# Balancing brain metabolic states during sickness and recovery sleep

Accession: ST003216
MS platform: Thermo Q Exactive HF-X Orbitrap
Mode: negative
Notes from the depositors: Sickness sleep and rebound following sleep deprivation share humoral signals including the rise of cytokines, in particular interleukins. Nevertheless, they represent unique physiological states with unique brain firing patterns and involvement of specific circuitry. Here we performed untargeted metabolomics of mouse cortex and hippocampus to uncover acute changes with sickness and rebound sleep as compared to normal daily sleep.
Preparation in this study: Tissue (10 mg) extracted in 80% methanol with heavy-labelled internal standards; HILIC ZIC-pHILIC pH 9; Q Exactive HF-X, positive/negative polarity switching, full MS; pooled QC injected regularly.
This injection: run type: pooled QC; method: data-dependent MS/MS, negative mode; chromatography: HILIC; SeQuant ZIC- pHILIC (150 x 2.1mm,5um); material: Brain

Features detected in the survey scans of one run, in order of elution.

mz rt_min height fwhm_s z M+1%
226.0484 8.54 2.8e6 4 - -
749.0815 8.54 9.5e5 12 1 22
125.0042 8.56 3.0e6 6 - -
89.0243 8.56 2.0e6 41 - -
624.0663 8.56 1.4e6 11 1 15
76.9700 8.56 9.1e5 67 - -
874.0965 8.56 6.4e5 11 1 40
158.1265 8.56 5.6e5 14 - -
124.0187 8.57 6.9e6 6 - -
124.0049 8.57 6.3e6 6 - -
123.6063 8.57 2.5e6 6 - -
124.4100 8.57 2.4e6 7 - -
81.9531 8.57 1.1e6 7 - -
631.1400 8.57 7.6e5 7 - -
205.9219 8.57 6.0e5 12 - -
78.9589 8.59 3.0e6 6 1 5
161.9135 8.59 1.4e6 11 - -
506.1246 8.59 1.3e6 8 1 18
106.9807 8.59 9.1e5 10 - -
143.9154 8.59 5.9e5 12 - -
226.0485 8.61 4.6e6 6 1 8
130.0619 8.61 3.5e6 2 - -
223.9325 8.61 3.3e6 17 - -
152.9956 8.61 1.4e6 10 - -
93.0345 8.63 5.3e6 3 - -
143.1075 8.63 4.3e6 3 - -
96.9695 8.63 2.6e6 20 - -
181.0270 8.63 1.4e6 8 - -
242.0798 8.63 1.1e6 10 - -
121.0294 8.64 5.1e6 20 - -
166.9936 8.64 1.9e6 102 1 17
179.0560 8.64 8.5e5 19 - -
124.0184 8.65 2.9e6 6 - -
84.0090 8.65 2.0e6 27 - -
304.0705 8.65 9.4e5 12 - -
278.9811 8.65 6.5e5 10 - -
254.0152 8.65 6.2e5 13 - -
235.1702 8.65 5.9e5 273 - -
134.0471 8.65 5.8e5 36 - -
119.9759 8.67 1.3e6 26 - -
93.0344 8.68 5.3e6 8 - -
195.0509 8.68 1.5e6 10 - -
471.0703 8.69 4.3e6 5 1 10
87.0451 8.69 3.7e6 10 1 12
387.1649 8.69 3.7e6 6 1 11
347.0528 8.69 1.4e6 3 - -
242.0517 8.69 1.3e6 8 - -
229.9873 8.69 7.7e5 14 - -
89.0372 8.69 6.1e5 3 - -
115.0763 8.71 5.7e6 21 - -
101.0607 8.71 4.8e6 19 - -
131.0590 8.71 1.7e6 3 - -
129.0193 8.72 3.6e6 11 1 7
73.0294 8.72 2.7e6 6 - -
96.9695 8.72 1.9e6 3 - -
110.9851 8.72 1.8e6 3 - -
147.0297 8.73 4.1e6 4 - -
130.0503 8.73 1.4e6 10 - -
310.1254 8.73 1.3e6 8 1 12
125.0176 8.73 9.2e5 7 - -
134.0470 8.73 8.1e5 4 - -
158.1265 8.73 6.3e5 79 - -
78.9589 8.75 2.4e6 6 - -
392.2010 8.75 2.3e6 7 1 14
130.0644 8.75 1.9e6 8 - -
346.0654 8.75 1.8e6 10 - -
130.0591 8.75 1.5e6 8 - -
341.1497 8.75 5.4e5 11 - -
131.0590 8.76 2.4e6 6 1 6
608.1953 8.76 1.3e6 8 1 26
96.0202 8.76 1.1e6 7 - -
202.0719 8.76 9.1e5 9 - -
347.0530 8.77 4.5e6 9 - -
73.0294 8.77 2.7e6 9 - -
86.5149 8.77 2.4e6 9 - -
477.1251 8.77 1.5e6 6 1 17
92.0474 8.77 8.8e5 9 - -
87.8004 8.77 8.1e5 6 - -
283.1135 8.77 5.8e5 10 - -
143.1076 8.79 4.1e6 12 - -
87.0451 8.79 3.8e6 5 1 4
86.5157 8.79 2.0e6 9 - -
134.0471 8.79 1.2e6 4 - -
344.1896 8.79 8.5e5 9 - -
88.2812 8.79 7.8e5 7 - -
347.9366 8.79 7.8e5 9 - -
129.6314 8.79 6.1e5 7 - -
130.4947 8.79 6.1e5 7 - -
93.0344 8.80 4.7e6 3 - -
693.1197 8.80 3.1e6 8 1 20
346.0024 8.80 1.3e6 4 - -
346.1061 8.81 1.1e6 11 - -
664.1184 8.81 9.2e5 8 1 29
331.5552 8.81 5.7e5 8 2 38
134.0469 8.83 1.2e6 4 - -
89.0437 8.85 3.6e6 3 - -
272.0888 8.85 2.8e6 3 - -
127.0512 8.85 1.5e6 6 - -
445.9810 8.85 1.4e6 12 1 20
153.0361 8.85 1.1e6 3 - -
93.0345 8.87 5.5e6 25 1 9
78.9590 8.87 5.3e6 10 - -
653.1404 8.88 2.2e6 6 1 20
174.9565 8.88 2.1e6 11 - -
146.0457 8.90 1.3e6 3 - -
153.5324 8.90 1.0e6 4 - -
157.1232 8.91 5.5e6 10 - -
87.0451 8.91 4.0e6 12 - -
127.0512 8.91 3.1e6 3 - -
210.9104 8.91 2.2e6 7 - -
418.0690 8.91 6.4e5 7 - -
121.0294 8.92 5.3e6 11 - -
143.1077 8.92 4.0e6 8 - -
129.0921 8.92 2.8e6 6 - -
306.0847 8.92 1.9e6 9 - -
306.0320 8.92 1.7e6 10 - -
135.5406 8.92 5.9e5 8 - -
325.9906 8.94 3.2e6 8 1 7
307.0744 8.94 3.0e6 10 - -
306.0661 8.94 2.8e6 10 - -
288.0659 8.94 2.0e6 10 1 11
306.0631 8.94 9.2e5 9 - -
145.0749 8.94 7.8e5 3 - -
177.0338 8.94 6.7e5 7 - -
306.0926 8.94 5.5e5 9 - -
174.9565 8.95 2.2e6 3 - -
306.1218 8.95 1.3e6 5 1 19
306.0358 8.95 1.2e6 6 1 18
143.0462 8.95 8.8e5 11 - -
115.0763 8.96 5.3e6 5 - -
161.0454 8.96 5.2e6 6 1 8
115.9206 8.96 3.6e6 3 - -
80.9746 8.96 3.1e6 6 - -
613.1607 8.96 2.9e6 9 1 25
180.8999 8.96 2.9e6 9 - -
188.0563 8.96 2.7e6 2 - -
76.5207 8.96 2.6e6 9 - -
73.0295 8.96 2.2e6 4 1 5
153.5324 8.96 1.8e6 6 2 15
254.0782 8.96 1.6e6 10 1 14
228.0989 8.96 1.1e6 10 - -
138.0195 8.98 4.7e6 18 - -
76.5200 8.98 2.9e6 7 - -
145.0589 8.98 2.1e6 7 - -
147.0296 8.98 2.0e6 15 - -
210.0883 8.98 1.0e6 9 1 12
969.1873 8.98 8.3e5 8 1 38
160.0072 8.98 8.0e5 9 - -
218.0668 8.98 7.2e5 8 - -
145.0756 8.99 2.2e6 3 - -
200.9972 8.99 2.1e6 6 - -
121.0406 8.99 1.1e6 16 - -
100.9335 8.99 1.0e6 12 - -
388.0584 8.99 6.7e5 7 - -
116.9207 8.99 6.3e5 5 - -
153.5366 8.99 5.7e5 4 - -
146.0581 9.00 2.4e6 3 - -
244.9870 9.00 2.0e6 7 - -
431.0910 9.00 1.5e6 10 - -
307.6409 9.00 1.0e6 6 - -
304.5239 9.00 9.9e5 6 - -
291.1311 9.00 9.6e5 5 - -
115.9206 9.01 5.0e6 11 - -
183.9706 9.01 4.2e6 3 - -
182.9866 9.01 1.4e6 8 - -
144.5546 9.01 1.4e6 5 - -
145.5716 9.01 1.4e6 5 - -
101.0719 9.01 1.4e6 7 - -
145.5334 9.01 1.2e6 2 - -
125.0355 9.01 8.3e5 9 - -
174.9565 9.03 3.6e6 5 - -
152.0595 9.03 3.3e6 3 - -
151.0399 9.03 1.2e6 147 - -
132.9233 9.03 1.1e6 10 - -
157.1232 9.04 6.3e6 15 - -
115.0763 9.04 5.4e6 7 - -
101.0607 9.04 4.6e6 13 1 11
145.0481 9.04 1.7e6 10 - -
487.1780 9.04 1.7e6 6 1 21
328.0583 9.04 1.5e6 13 - -
99.9257 9.04 9.2e5 5 - -
287.9815 9.04 8.4e5 9 - -
131.0461 9.07 2.4e6 9 - -
263.0090 9.07 1.2e6 9 - -
146.0310 9.08 6.6e6 7 1 7
146.0601 9.08 6.2e6 8 - -
146.0537 9.08 1.2e6 9 - -
128.0233 9.08 6.3e5 12 - -
102.0475 9.08 5.7e5 10 - -
246.9711 9.09 1.7e6 11 1 19
293.0990 9.09 1.6e6 8 - -
168.0276 9.09 1.0e6 10 - -
227.9605 9.09 9.5e5 11 - -
144.0667 9.09 7.5e5 8 - -
357.1337 9.09 6.7e5 9 - -
131.0008 9.09 6.5e5 9 - -
152.0595 9.11 6.8e6 7 - -
201.9812 9.11 5.1e6 9 1 4
147.0427 9.11 3.9e6 9 1 7
174.9565 9.11 3.9e6 6 - -
